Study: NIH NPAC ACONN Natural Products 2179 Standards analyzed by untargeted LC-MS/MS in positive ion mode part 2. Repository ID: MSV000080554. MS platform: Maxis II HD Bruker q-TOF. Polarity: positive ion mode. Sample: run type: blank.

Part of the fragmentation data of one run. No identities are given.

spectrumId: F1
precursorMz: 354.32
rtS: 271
productMz: [77.04, 79.02, 98.04, 99.06, 113.08, 117.08, 147.09, 313.30, 314.30, 331.30]
h: [32, 100, 25, 47, 26, 35, 27, 48, 35, 33]

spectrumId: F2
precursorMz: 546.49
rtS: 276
productMz: [81.07, 95.08, 123.12, 137.13, 149.13, 161.13, 510.46, 528.48, 529.48, 546.49]
h: [4, 4, 2, 2, 2, 2, 2, 11, 3, 100]

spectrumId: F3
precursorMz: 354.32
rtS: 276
productMz: [75.03, 77.04, 79.02, 97.03, 113.08, 117.07, 155.18, 295.29, 313.29, 331.31]
h: [30, 32, 33, 15, 15, 20, 18, 30, 32, 100]

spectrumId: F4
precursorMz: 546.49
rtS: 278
productMz: [95.09, 109.10, 121.10, 135.11, 163.15, 191.18, 528.48, 529.48, 546.41, 546.49]
h: [7, 5, 3, 3, 5, 4, 14, 5, 14, 100]

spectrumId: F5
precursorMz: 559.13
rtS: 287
productMz: [174.99, 223.06, 225.04, 225.07, 226.05, 301.07, 435.73, 559.14, 559.39, 559.53]
h: [1, 2, 2, 1, 2, 1, 2, 100, 12, 11]

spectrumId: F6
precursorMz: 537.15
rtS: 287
productMz: [73.05, 91.06, 223.06, 225.04, 282.28, 285.01, 299.06, 355.07, 356.07, 371.10]
h: [28, 25, 45, 86, 55, 84, 51, 100, 26, 37]

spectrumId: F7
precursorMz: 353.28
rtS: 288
productMz: [79.02, 81.07, 93.04, 131.09, 140.98, 143.01, 149.02, 175.02, 197.10, 353.26]
h: [11, 7, 10, 10, 6, 11, 8, 7, 8, 100]

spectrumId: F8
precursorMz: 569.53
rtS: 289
productMz: [77.01, 93.04, 95.01, 107.05, 117.07, 147.09, 401.14, 569.37, 569.43, 569.54]
h: [5, 4, 4, 4, 10, 4, 7, 4, 5, 100]

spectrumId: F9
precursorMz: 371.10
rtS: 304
productMz: [73.05, 91.06, 167.06, 169.04, 267.00, 268.98, 283.03, 285.01, 299.06, 355.07]
h: [19, 33, 16, 16, 40, 44, 17, 100, 37, 45]

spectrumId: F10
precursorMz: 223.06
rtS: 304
productMz: [91.06, 151.03, 155.97, 169.04, 171.02, 191.00, 196.97, 207.03, 209.01, 214.98]
h: [33, 22, 20, 87, 28, 38, 28, 55, 100, 23]

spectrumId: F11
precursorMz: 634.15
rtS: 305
productMz: [275.16, 302.06, 362.03, 365.86, 573.37, 596.21, 634.15, 634.34, 634.42, 634.46]
h: [1, 2, 1, 3, 1, 1, 100, 2, 2, 3]

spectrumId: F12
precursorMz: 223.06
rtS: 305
productMz: [91.06, 132.96, 133.97, 135.09, 151.03, 155.97, 170.05, 171.01, 194.99, 209.01]
h: [38, 100, 35, 60, 38, 71, 56, 35, 63, 29]

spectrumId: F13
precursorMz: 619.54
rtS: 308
productMz: [190.48, 411.08, 457.34, 530.24, 541.33, 619.28, 619.34, 619.40, 619.44, 619.55]
h: [5, 4, 4, 6, 4, 6, 19, 54, 39, 100]

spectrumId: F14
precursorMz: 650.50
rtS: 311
productMz: [164.11, 292.23, 293.22, 381.26, 382.26, 462.36, 463.36, 650.38, 650.50]
h: [2, 14, 1, 8, 3, 28, 7, 3, 100]

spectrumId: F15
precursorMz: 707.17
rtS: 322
productMz: [91.06, 225.04, 227.04, 285.01, 299.07, 301.06, 357.07, 358.07, 359.07, 707.17]
h: [1, 1, 2, 1, 1, 1, 1, 1, 1, 100]

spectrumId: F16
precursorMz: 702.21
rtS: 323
productMz: [73.05, 91.06, 223.06, 225.04, 285.01, 299.06, 355.07, 359.03, 371.10, 429.09]
h: [32, 41, 49, 82, 67, 100, 71, 35, 41, 29]

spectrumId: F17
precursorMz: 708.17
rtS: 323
productMz: [133.09, 225.03, 227.05, 301.06, 359.06, 549.44, 706.18, 708.03, 708.17, 708.49]
h: [2, 2, 3, 1, 2, 2, 2, 3, 100, 8]

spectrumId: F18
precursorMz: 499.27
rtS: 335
productMz: [85.10, 90.98, 215.13, 241.27, 249.11, 345.69, 400.78, 440.39, 499.28, 499.36]
h: [3, 3, 4, 4, 3, 3, 4, 4, 100, 44]

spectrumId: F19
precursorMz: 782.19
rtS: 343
productMz: [91.06, 104.10, 104.11, 283.04, 287.01, 301.06, 358.07, 554.36, 782.10, 782.19]
h: [1, 1, 2, 1, 1, 2, 3, 1, 4, 100]

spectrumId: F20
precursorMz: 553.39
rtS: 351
productMz: [313.18, 314.18, 365.15, 371.10, 553.40]
h: [83, 6, 3, 4, 100]

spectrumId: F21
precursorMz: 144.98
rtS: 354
productMz: [98.95, 121.97, 131.96]
h: [11, 100, 15]

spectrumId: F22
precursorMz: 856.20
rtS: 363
productMz: [73.05, 299.07, 301.06, 357.07, 358.07, 359.08, 373.10, 856.04, 856.08, 856.21]
h: [1, 2, 3, 2, 2, 1, 1, 2, 2, 100]

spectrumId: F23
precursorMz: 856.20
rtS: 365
productMz: [91.06, 225.04, 227.04, 287.01, 301.06, 355.07, 357.07, 358.07, 373.10, 856.21]
h: [2, 1, 1, 2, 2, 1, 2, 3, 2, 100]

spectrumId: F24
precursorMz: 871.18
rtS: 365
productMz: [312.83, 331.09, 377.09, 384.08, 442.21, 559.53, 871.02, 871.10, 871.18, 871.33]
h: [6, 7, 6, 7, 6, 6, 8, 10, 100, 7]

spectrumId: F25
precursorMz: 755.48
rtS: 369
productMz: [445.27, 459.29, 460.30, 471.29, 654.43, 655.44, 656.43, 666.43, 667.43, 713.39]
h: [27, 19, 25, 34, 100, 57, 30, 42, 21, 25]

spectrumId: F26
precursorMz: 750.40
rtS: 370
productMz: [331.15, 693.35, 694.36, 695.35, 709.38, 710.39, 711.38, 712.39]
h: [6, 15, 6, 4, 100, 36, 31, 5]

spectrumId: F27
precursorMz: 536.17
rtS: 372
productMz: [91.06, 149.05, 167.06, 225.04, 281.05, 282.28, 299.06, 300.07, 344.98, 415.04]
h: [17, 27, 44, 13, 14, 27, 100, 15, 22, 16]

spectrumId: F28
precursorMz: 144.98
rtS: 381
productMz: [98.95, 108.95, 121.97, 131.96]
h: [12, 6, 100, 19]

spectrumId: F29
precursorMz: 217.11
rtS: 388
productMz: [80.94, 90.98, 94.05, 112.91, 148.93, 151.94, 153.94, 170.95, 217.10, 217.26]
h: [12, 7, 11, 6, 14, 8, 8, 12, 100, 7]

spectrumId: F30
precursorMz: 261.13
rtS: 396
productMz: [92.95, 110.06, 142.04, 170.99, 184.12, 189.00, 192.88, 194.01, 251.91, 261.13]
h: [5, 4, 4, 12, 5, 7, 5, 7, 6, 100]
